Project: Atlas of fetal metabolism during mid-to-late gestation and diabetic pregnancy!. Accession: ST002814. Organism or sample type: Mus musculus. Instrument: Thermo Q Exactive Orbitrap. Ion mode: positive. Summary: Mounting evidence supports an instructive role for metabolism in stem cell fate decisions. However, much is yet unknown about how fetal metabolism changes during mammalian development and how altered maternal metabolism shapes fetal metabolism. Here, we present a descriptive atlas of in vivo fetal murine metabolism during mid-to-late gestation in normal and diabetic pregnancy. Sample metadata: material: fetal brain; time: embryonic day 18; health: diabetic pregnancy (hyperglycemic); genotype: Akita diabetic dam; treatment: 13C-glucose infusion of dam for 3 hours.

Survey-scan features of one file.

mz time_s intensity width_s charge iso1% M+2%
994.1060 579 2.5e4 26 - - -
649.9285 579 1.8e4 33 - - -
423.1819 579 1.6e4 99 - - -
589.0079 579 1.4e4 17 - - -
78.8969 579 1.2e4 29 - - -
710.2199 582 2.1e5 36 - - -
993.5054 582 3.9e4 30 - - -
993.7049 582 3.5e4 33 - - -
827.7537 582 3.0e4 49 1 83 -
750.0682 582 2.4e4 17 - - -
993.9044 582 2.1e4 40 - - -
225.0155 586 2.2e5 17 1 15 -
243.0259 586 2.1e5 20 - - -
375.1137 586 1.5e5 17 1 16 -
283.0182 586 1.4e5 23 1 16 11
273.1472 586 1.2e5 30 1 10 -
265.1112 586 8.2e4 36 1 12 -
284.0829 586 7.6e4 20 - - -
281.0730 586 7.5e4 17 - - -
621.8188 586 7.0e4 53 - - -
257.1521 586 5.7e4 17 - - -
768.0309 586 5.2e4 17 - - -
267.0564 586 4.3e4 23 - - -
521.0657 586 4.0e4 13 - - -
127.0390 586 3.4e4 17 - - -
207.0052 586 3.1e4 17 - - -
790.0020 586 3.1e4 13 - - -
221.1489 586 3.0e4 20 - - -
503.1027 586 2.6e4 17 - - -
282.0763 586 2.5e4 20 - - -
744.0807 586 2.5e4 23 - - -
360.1492 586 2.4e4 45 - - -
300.1910 586 2.3e4 30 - - -
246.0361 586 2.2e4 17 - - -
212.1404 586 2.1e4 26 - - -
472.1238 586 2.1e4 26 - - -
175.0822 586 1.9e4 26 - - -
402.0551 586 1.7e4 17 - - -
417.1603 586 1.6e4 17 - - -
245.0326 586 1.5e4 17 - - -
621.1925 589 1.7e5 53 - - -
290.1450 589 6.1e4 20 - - -
277.1023 589 5.1e4 17 - - -
262.1386 589 4.7e4 20 - - -
88.0385 589 3.9e4 10 - - -
462.1930 589 3.3e4 33 - - -
993.3048 589 2.6e4 23 - - -
304.0787 589 1.8e4 23 - - -
184.0647 589 1.5e4 46 - - -
189.1134 589 1.2e4 129 - - -
621.5684 592 1.9e5 40 - - -
488.1628 592 1.3e5 16 1 15 -
304.9563 592 1.2e5 20 - - -
380.1291 592 1.1e5 20 - - -
212.1790 592 1.1e5 16 - - -
305.2424 592 1.1e5 13 - - -
612.1797 592 1.0e5 20 - - -
565.1265 592 7.8e4 16 1 39 -
621.0670 592 7.4e4 49 1 25 -
446.1158 592 7.2e4 20 - - -
213.0939 592 7.0e4 33 - - -
812.0918 592 6.5e4 16 - - -
424.1551 592 5.4e4 20 - - -
828.4228 592 5.2e4 49 - - -
587.1093 592 5.1e4 16 - - -
276.1549 592 4.6e4 20 - - -
834.0635 592 3.9e4 20 - - -
206.1519 592 3.6e4 20 - - -
305.1690 592 3.3e4 13 - - -
76.2736 592 3.3e4 20 - - -
304.1605 592 3.0e4 23 - - -
305.0211 592 2.6e4 13 - - -
363.1499 592 2.5e4 13 - - -
452.1499 592 2.1e4 20 - - -
245.0769 592 2.0e4 23 - - -
148.0127 592 1.4e4 13 - - -
336.1393 595 2.2e5 20 1 17 -
287.0868 595 1.9e5 16 1 14 -
647.1432 595 1.6e5 16 1 29 -
70.1294 595 1.5e5 13 - - -
516.1847 595 1.5e5 20 1 19 -
322.1235 595 1.3e5 16 - - -
263.0867 595 9.5e4 20 - - -
547.1635 595 8.8e4 20 1 23 -
158.0442 595 6.8e4 16 - - -
269.0764 595 4.2e4 13 - - -
349.0611 595 3.7e4 20 - - -
828.5894 595 3.5e4 43 - - -
384.0701 595 3.5e4 16 - - -
241.0812 595 3.4e4 13 - - -
284.1961 595 3.3e4 36 - - -
394.1446 595 3.3e4 26 - - -
451.1662 595 3.2e4 20 - - -
70.2409 595 2.9e4 13 - - -
212.1177 595 2.8e4 97 - - -
145.0970 595 2.6e4 49 - - -
117.1024 595 2.1e4 36 - - -
328.9945 595 2.0e4 13 - - -
569.1442 595 2.0e4 16 - - -
441.0205 595 1.5e4 16 - - -
84.0445 595 1.4e4 33 - - -
217.0817 595 1.4e4 26 - - -
83.0609 595 1.0e4 122 - - -
404.0245 598 1.9e5 23 1 9 -
187.0000 598 5.7e4 23 - - -
305.2338 598 5.1e4 23 - - -
368.0933 598 3.8e4 16 - - -
204.0266 598 3.4e4 20 - - -
204.1472 598 3.2e4 26 - - -
228.1955 598 2.9e4 493 - - -
425.0429 598 1.9e4 20 - - -
189.1344 598 1.3e4 20 - - -
247.0934 598 9.4e3 26 - - -
538.1667 602 2.1e5 26 1 23 -
290.0976 602 7.3e4 23 - - -
265.0555 602 4.9e4 36 - - -
617.1543 602 3.9e4 23 - - -
426.0064 602 2.0e4 16 - - -
206.0550 602 1.4e4 70 - - -
291.0817 605 1.1e5 20 - - -
192.0500 605 8.9e4 20 - - -
313.0635 605 3.5e4 17 - - -
554.1406 605 2.4e4 23 - - -
203.1402 605 2.1e4 20 - - -
340.0800 605 1.7e4 17 - - -
190.0101 605 9.4e3 16 - - -
156.0244 605 9.3e3 43 - - -
301.1518 608 6.6e4 23 - - -
746.0969 608 6.6e4 20 1 26 -
256.1752 608 9.1e3 44 - - -
309.1649 612 2.0e5 23 1 17 -
212.1759 612 1.5e5 44 1 7 -
238.0375 612 1.3e5 16 - - -
537.0979 612 3.4e4 20 - - -
372.0447 612 2.4e4 16 - - -
613.1993 612 2.3e4 16 - - -
326.0562 612 1.7e4 16 - - -
184.1387 612 1.6e4 40 - - -
184.0998 612 1.3e4 26 - - -
439.2100 612 1.1e4 16 - - -
157.0737 612 1.1e4 27 - - -
225.1229 612 9.9e3 117 - - -
226.1071 612 9.7e3 57 - - -
240.1703 612 9.6e3 109 - - -
156.1280 612 9.1e3 27 - - -
201.1594 612 8.7e3 117 - - -
188.1154 615 2.3e5 16 2 17 -
212.0907 615 2.1e5 33 - - -
100.1124 615 1.7e5 33 1 9 -
308.0815 615 1.4e5 13 2 20 -
212.1277 615 1.3e5 26 1 9 -
250.0505 615 1.1e5 27 1 9 -
651.1079 615 5.9e4 19 1 35 -
669.0779 615 5.8e4 19 1 56 58
382.1996 615 4.7e4 27 - - -
146.1651 615 4.5e4 19 - - -
355.0181 615 4.3e4 19 - - -
824.2458 615 3.0e4 16 - - -
70.5706 615 2.2e4 16 - - -
171.1375 615 2.1e4 177 - - -
754.1764 615 2.0e4 16 - - -
484.1154 615 1.6e4 16 - - -
171.0530 615 1.4e4 74 - - -
277.0948 615 1.1e4 13 - - -
315.1851 615 9.6e3 13 - - -
147.1126 618 1.3e5 39 - - -
277.1024 618 1.1e5 16 1 16 -
375.2229 618 9.5e4 16 1 22 -
590.0883 618 7.8e4 20 1 17 -
212.1054 618 7.7e4 79 - - -
399.1437 618 4.8e4 30 1 27 -
657.1222 618 3.8e4 16 - - -
330.0722 618 3.5e4 109 - - -
749.0794 618 1.9e4 24 - - -
173.1032 618 1.7e4 16 - - -
184.0463 618 1.4e4 30 - - -
259.0921 618 1.4e4 13 - - -
171.0881 618 1.2e4 33 - - -
207.1240 618 1.1e4 194 - - -
274.1758 618 1.1e4 13 - - -
152.0704 618 1.1e4 117 - - -
278.2109 618 1.0e4 137 - - -
218.1496 618 9.6e3 37 - - -
200.1835 618 8.8e3 27 - - -
150.0760 618 7.7e3 96 - - -
520.1816 618 7.5e3 16 - - -
112.0872 621 2.3e5 68 1 6 -
86.0605 621 1.3e5 34 - - -
733.1058 621 6.1e4 24 1 36 27
612.1260 621 3.5e4 20 - - -
387.1391 621 1.5e4 27 - - -
755.0888 621 1.3e4 16 - - -
775.2103 621 1.2e4 20 - - -
104.0593 621 1.1e4 89 - - -
217.1793 621 9.1e3 37 - - -
175.1188 621 9.0e3 20 - - -
711.1252 625 1.5e5 17 1 28 -
212.0605 625 1.1e5 30 - - -
245.0763 625 5.0e4 17 - - -
285.0688 625 2.2e4 17 - - -
351.1390 625 1.4e4 14 - - -
248.0760 628 9.8e4 20 - - -
249.0712 628 5.8e4 20 - - -
342.2013 628 2.7e4 80 - - -
224.9785 628 2.4e4 24 - - -
202.9970 628 2.0e4 17 - - -
308.0718 628 9.8e3 20 - - -
271.0530 628 9.7e3 14 - - -
306.0748 628 7.3e3 24 - - -
142.9384 632 7.6e4 21 - - -
137.9833 632 3.8e4 17 - - -
250.0375 632 3.4e4 62 - - -
244.0232 632 3.2e4 21 - - -
260.0008 632 2.4e4 21 - - -
198.9431 632 2.0e4 17 - - -
257.9318 632 1.7e4 14 - - -
252.9767 632 1.7e4 14 - - -
397.1016 632 1.5e4 17 - - -
183.9650 632 1.5e4 20 - - -
300.9734 632 1.4e4 14 - - -
218.9745 632 1.4e4 17 - - -
158.9123 632 1.3e4 20 - - -
277.0314 632 1.2e4 17 - - -
193.9880 632 1.1e4 17 - - -
529.9851 632 1.1e4 34 - - -
240.9563 632 8.5e3 17 - - -
338.0298 635 2.0e4 14 - - -
164.9203 635 1.6e4 24 - - -
270.1806 635 1.1e4 73 - - -
294.0578 635 1.0e4 17 - - -
184.1012 635 9.2e3 27 - - -
139.1116 635 8.7e3 104 - - -
314.1701 635 8.6e3 21 - - -
183.1016 635 7.5e3 31 - - -
202.1071 635 7.4e3 94 - - -
484.9745 639 1.0e5 24 1 13 -
212.0145 639 9.4e4 35 - - -
523.9706 639 7.1e4 28 1 19 -
189.1327 639 4.6e4 21 - - -
189.1502 639 4.3e4 17 - - -
506.9428 639 4.0e4 24 1 27 -
150.0582 639 2.5e4 17 - - -
564.9973 639 2.4e4 24 - - -
563.9480 639 1.9e4 24 - - -
524.9547 639 1.9e4 21 - - -
189.1482 639 1.4e4 102 - - -
604.9199 639 1.2e4 21 - - -
254.1606 639 1.1e4 38 - - -
626.9020 639 9.9e3 17 - - -
547.9706 642 1.0e5 28 1 25 14
212.0584 642 7.9e4 21 - - -
211.0641 642 6.6e4 17 - - -
506.9579 642 6.4e4 28 - - -
466.0126 642 6.4e4 21 - - -
205.1294 642 4.5e4 31 - - -
268.0656 642 3.6e4 14 - - -
190.1568 642 3.5e4 21 - - -
296.0970 642 2.3e4 17 - - -
193.0340 642 2.1e4 17 - - -
238.0917 642 1.9e4 21 - - -
569.9524 642 1.4e4 21 - - -
507.0265 642 1.3e4 21 - - -
147.0287 642 1.3e4 14 - - -
528.9396 642 1.1e4 21 - - -
528.9231 642 1.1e4 21 - - -
152.0559 642 1.1e4 21 - - -
561.9678 642 1.1e4 14 - - -
541.9810 642 1.1e4 17 - - -
118.1004 642 9.3e3 103 - - -
99.0556 642 7.2e3 83 - - -
166.0497 642 6.5e3 31 - - -
212.1286 645 1.2e5 101 - - -
216.0191 645 9.9e4 21 - - -
217.0225 645 8.1e4 21 - - -
297.0561 645 7.1e4 24 - - -
212.0682 645 6.0e4 21 1 26 -
230.9898 645 5.8e4 17 1 27 27
189.1877 645 5.6e4 21 - - -
298.1867 645 5.4e4 48 1 13 -
189.2295 645 4.1e4 21 - - -
189.1514 645 4.0e4 24 - - -
256.0296 645 3.1e4 24 - - -
298.0595 645 2.8e4 24 - - -
218.0257 645 2.4e4 17 - - -
236.9979 645 2.3e4 27 - - -
299.0625 645 2.3e4 21 - - -
278.0114 645 1.9e4 31 - - -
189.1669 645 1.6e4 24 - - -
224.0759 645 1.3e4 17 - - -
233.1492 645 1.2e4 21 - - -
189.1710 645 1.1e4 14 - - -
164.1280 645 9.3e3 110 - - -
300.0655 645 9.2e3 14 - - -
487.9949 645 8.3e3 17 - - -
258.0364 645 8.2e3 21 - - -
354.0062 645 8.1e3 14 - - -
243.0260 645 7.6e3 21 - - -
238.0013 645 7.6e3 21 - - -
187.0964 645 7.4e3 34 - - -
177.0544 645 5.8e3 28 - - -
606.0830 649 4.8e4 17 1 50 -
175.1439 649 4.1e4 28 - - -
368.0402 649 3.9e4 14 - - -
264.0709 649 3.8e4 21 - - -
608.0893 649 1.8e4 17 - - -
189.1233 649 1.6e4 28 - - -
189.0878 649 1.5e4 31 - - -
385.0668 649 1.4e4 17 - - -
104.0434 649 1.0e4 41 - - -
144.1382 649 9.2e3 24 - - -
212.1739 653 6.8e4 11 - - -
406.1447 653 4.9e4 18 - - -
362.9843 653 3.9e4 56 1 25 -
212.0506 653 1.8e4 21 - - -
243.1371 653 1.8e4 83 - - -
609.0931 653 1.6e4 17 - - -
118.0514 653 9.0e3 52 - - -
159.1238 653 7.7e3 45 - - -
146.1174 653 7.7e3 77 - - -
369.2488 656 1.3e5 28 1 19 -
341.0025 656 1.0e5 52 1 18 14
185.1283 656 3.7e4 24 - - -
322.9919 656 3.6e4 31 - - -
402.2259 656 2.1e4 21 - - -
213.1202 656 1.8e4 21 - - -
347.0225 656 1.5e4 24 - - -
344.0127 656 1.5e4 31 - - -
192.1356 656 8.7e3 17 - - -
186.1123 656 6.9e3 63 - - -
202.1437 656 6.0e3 77 - - -
483.9908 659 1.1e5 28 1 9 -
133.0915 659 3.5e4 13 - - -
179.1283 659 3.5e4 31 - - -
505.9581 659 2.9e4 24 - - -
527.0330 659 2.0e4 17 - - -
546.9857 659 1.8e4 24 - - -
188.1755 659 1.8e4 77 - - -
177.0866 659 1.5e4 28 - - -
133.1039 659 1.2e4 21 - - -
527.9407 659 1.2e4 20 - - -
133.0755 659 1.2e4 24 - - -
191.2086 659 1.2e4 17 - - -
505.9736 659 1.2e4 20 - - -
357.2487 663 1.3e5 28 1 17 -
306.0924 663 7.6e4 17 - - -
155.0789 663 7.6e4 24 - - -
344.1841 663 7.1e4 20 1 12 -
328.0744 663 2.5e4 17 - - -
177.0608 663 2.3e4 24 - - -
70.0658 663 2.0e4 20 - - -
196.0929 663 1.6e4 24 - - -
522.9866 663 1.5e4 24 - - -
118.1205 663 1.0e4 123 - - -
237.1192 663 6.3e3 14 - - -
133.0798 666 5.8e4 21 - - -
464.0803 666 5.6e4 17 1 42 25
133.0556 666 4.7e4 28 - - -
133.0921 666 3.6e4 24 - - -
134.0943 666 3.5e4 28 - - -
133.0929 666 3.5e4 10 - - -
163.1075 666 2.9e4 28 - - -
212.1383 666 2.1e4 14 - - -
195.0589 666 1.7e4 21 - - -
133.1176 666 1.6e4 21 - - -
116.0370 666 1.1e4 20 - - -
486.0620 666 8.8e3 14 - - -
253.0967 666 8.5e3 21 - - -
157.0858 666 7.7e3 56 - - -
274.1755 666 5.4e3 17 - - -
306.0748 670 3.9e4 17 - - -
340.0622 670 1.2e4 39 - - -
116.0566 670 1.2e4 21 - - -
133.1077 670 8.4e3 17 - - -
137.1104 670 7.3e3 17 - - -
173.1169 670 7.1e3 77 - - -
354.0351 670 6.3e3 63 - - -
251.0406 670 5.8e3 17 - - -
372.0344 673 3.6e4 24 - - -
424.1011 673 3.5e4 21 - - -
164.9298 673 2.5e4 70 - - -
434.1395 673 7.4e3 14 - - -
185.1171 673 6.5e3 56 - - -
280.9833 673 6.5e3 52 - - -
375.9373 673 6.0e3 46 - - -
200.1642 673 5.4e3 52 - - -
218.9839 677 2.5e4 166 - - -
243.1574 677 1.2e4 28 - - -
158.9219 677 1.0e4 90 - - -
260.0102 677 8.3e3 76 - - -
232.1649 677 8.2e3 17 - - -
128.1070 677 7.1e3 49 - - -
190.1314 677 7.1e3 14 - - -
185.9902 677 7.0e3 42 - - -
153.0908 677 5.5e3 17 - - -
161.1501 680 5.0e4 18 - - -
144.1017 680 4.5e4 32 - - -
161.1033 680 2.4e4 18 - - -
161.1080 680 2.4e4 32 - - -
201.9725 680 1.9e4 77 - - -
161.1193 680 1.4e4 25 - - -
